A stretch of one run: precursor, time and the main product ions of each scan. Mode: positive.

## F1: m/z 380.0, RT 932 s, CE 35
low | 183.2, 310.0
mid | 311.2
high | 312.0

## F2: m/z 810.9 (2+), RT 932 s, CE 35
low | 308.1, 421.3, 439.0, 456.2, 538.3, 555.2, 609.2, 626.3, 666.9, 671.4, 681.0, 683.2, 727.6, 728.5, 778.9, 780.2, 792.7, 801.6, 994.4, 1066.6, 1166.6, 1222.5, 1223.7
mid | 666.0, 722.3, 723.0, 737.5, 787.8, 788.5, 793.5, 1065.5, 1164.4, 1165.4, 1221.5
high | 680.0, 736.5

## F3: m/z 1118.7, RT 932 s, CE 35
mid | 777.5, 814.2, 1100.4
high | 495.5, 561.2, 562.1, 652.2, 693.2, 736.1, 813.5, 896.3, 954.8, 986.3, 1013.9, 1101.2

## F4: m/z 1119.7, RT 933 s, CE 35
mid | 695.2, 699.1, 939.3, 1004.5, 1057.4
high | 393.1, 581.1, 694.4, 742.2, 781.3, 855.4, 959.0, 987.5, 993.3, 1083.2

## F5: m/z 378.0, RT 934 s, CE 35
low | 308.0
high | 309.9

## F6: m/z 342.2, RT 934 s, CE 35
low | 208.2, 245.2, 262.6, 270.9, 279.0, 288.8, 296.0, 298.2, 307.7, 312.3, 313.9, 315.0, 318.3, 319.4
mid | 180.1, 274.1, 323.4
high | 117.2, 162.9, 324.7

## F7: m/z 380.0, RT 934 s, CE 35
low | 183.1, 310.1
mid | 311.2
high | 311.9

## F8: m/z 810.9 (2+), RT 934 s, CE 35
low | 439.1, 456.1, 538.2, 583.1, 609.5, 626.4, 664.3, 666.9, 671.5, 779.6, 789.0, 794.1, 995.6, 1166.4, 1223.8, 1358.6, 1359.8
mid | 308.2, 680.9, 723.4, 727.7, 793.1, 801.6, 994.5, 1065.5, 1066.6, 1165.5, 1221.5, 1222.6
high | 666.0, 680.0, 722.5, 736.3, 737.0, 788.1, 1164.5

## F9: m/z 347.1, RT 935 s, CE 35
low | 167.2
mid | 185.2, 203.1, 329.1
high | 285.1, 301.1

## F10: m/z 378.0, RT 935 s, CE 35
low | 308.0
high | 309.9

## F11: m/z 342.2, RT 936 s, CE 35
low | 180.2, 279.1, 289.1, 307.3, 322.2, 332.7
mid | 274.1, 323.2
high | 117.2, 163.0, 324.6

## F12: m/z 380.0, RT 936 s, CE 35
low | 183.0, 310.1
mid | 311.2
high | 312.0

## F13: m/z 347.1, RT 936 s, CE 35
low | 167.2
mid | 203.2, 329.2
high | 185.1, 285.1, 301.1

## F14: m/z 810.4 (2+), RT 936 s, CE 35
low | 456.1, 457.3, 537.8, 626.5, 671.0, 671.8, 681.8, 689.1, 789.1, 995.4, 1136.7, 1166.7, 1181.9, 1223.5
mid | 308.2, 665.7, 666.5, 680.9, 722.3, 722.9, 727.6, 728.3, 788.4, 793.5, 801.7, 994.4, 1065.3, 1066.4, 1165.5, 1221.5, 1222.5
high | 680.0, 736.3, 736.9, 787.7, 1164.5

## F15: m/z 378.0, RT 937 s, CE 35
high | 309.9

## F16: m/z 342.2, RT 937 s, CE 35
low | 161.6, 180.2, 288.8, 306.1, 313.9
mid | 117.3, 274.0, 323.3
high | 162.9, 324.6

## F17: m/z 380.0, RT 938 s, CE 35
low | 183.0, 310.1
high | 311.8

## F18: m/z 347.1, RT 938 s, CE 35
low | 167.1
mid | 185.1, 203.2, 329.2
high | 285.2, 301.1

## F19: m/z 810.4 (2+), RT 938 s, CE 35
low | 308.3, 439.1, 456.1, 538.3, 555.3, 609.3, 611.5, 626.3, 666.8, 671.1, 681.0, 682.4, 727.3, 728.0, 763.9, 792.5, 801.7, 994.5, 995.5, 1066.5, 1166.6, 1222.5, 1223.5, 1359.7
mid | 666.0, 722.6, 737.4, 788.1, 793.2, 793.9, 1065.4, 1164.5, 1165.5, 1221.5
high | 680.0, 736.5

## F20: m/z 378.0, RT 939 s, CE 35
low | 199.2, 308.1
high | 309.8

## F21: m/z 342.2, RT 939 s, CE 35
low | 132.2, 161.0, 288.2, 289.1, 296.2, 298.4, 303.2, 305.9, 319.4, 322.2, 327.1, 332.5, 333.9
mid | 162.4, 180.2, 274.0, 323.1, 323.7
high | 117.2, 163.0, 324.6

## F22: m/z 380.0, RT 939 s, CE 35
low | 183.2
mid | 310.0
high | 311.1, 311.9

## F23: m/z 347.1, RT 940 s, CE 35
low | 167.2
mid | 185.2, 203.1, 329.0
high | 285.2, 301.2

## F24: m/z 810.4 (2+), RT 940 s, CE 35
low | 308.1, 439.1, 456.1, 538.2, 555.3, 626.2, 671.6, 681.2, 681.9, 723.4, 727.6, 728.5, 788.9, 792.8, 801.7, 994.4, 995.3, 1066.5, 1067.6, 1136.5, 1166.6, 1222.5, 1223.6, 1358.6
mid | 666.0, 722.5, 737.4, 788.1, 793.5, 1065.4, 1164.4, 1165.5, 1221.5
high | 679.8, 680.4, 736.5

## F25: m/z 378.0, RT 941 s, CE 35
low | 199.2, 308.0
high | 309.9

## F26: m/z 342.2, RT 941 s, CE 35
low | 322.4, 332.9
mid | 162.3, 180.2, 274.1, 323.2
high | 117.2, 163.0, 324.5

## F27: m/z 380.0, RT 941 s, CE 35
low | 183.1, 310.1
mid | 311.2
high | 312.0

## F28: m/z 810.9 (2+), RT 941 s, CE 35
low | 290.2, 308.2, 439.2, 456.2, 509.3, 538.3, 555.3, 626.3, 671.3, 723.5, 727.7, 780.3, 793.9, 801.6, 994.4, 995.4, 1037.5, 1066.5, 1166.5, 1222.6, 1358.6
mid | 666.0, 722.6, 788.1, 793.1, 1065.4, 1164.5, 1165.5, 1221.6
high | 679.8, 680.4, 736.6

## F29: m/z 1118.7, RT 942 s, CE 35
low | 868.4
mid | 429.3, 520.0, 534.7, 562.1, 596.2, 635.5, 735.9, 761.9, 812.1, 813.8, 1064.7, 1081.8, 1088.4, 1101.4
high | 333.2, 659.2, 694.3, 854.3, 916.3, 934.4, 971.1, 985.2, 986.5, 1042.2, 1100.1

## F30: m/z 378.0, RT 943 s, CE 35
low | 199.1, 308.0, 360.3
high | 309.9

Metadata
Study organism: Arabidopsis thaliana
MS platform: LTQ-FT (Thermo Fisher Scientific)
This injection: genotype: wild-type; isolate: KDRI2022_SE20_AT0001; organism: Arabidopsis thaliana
Title: Arabidopsis thaliana leaf metabolite analysis for a software test
Repository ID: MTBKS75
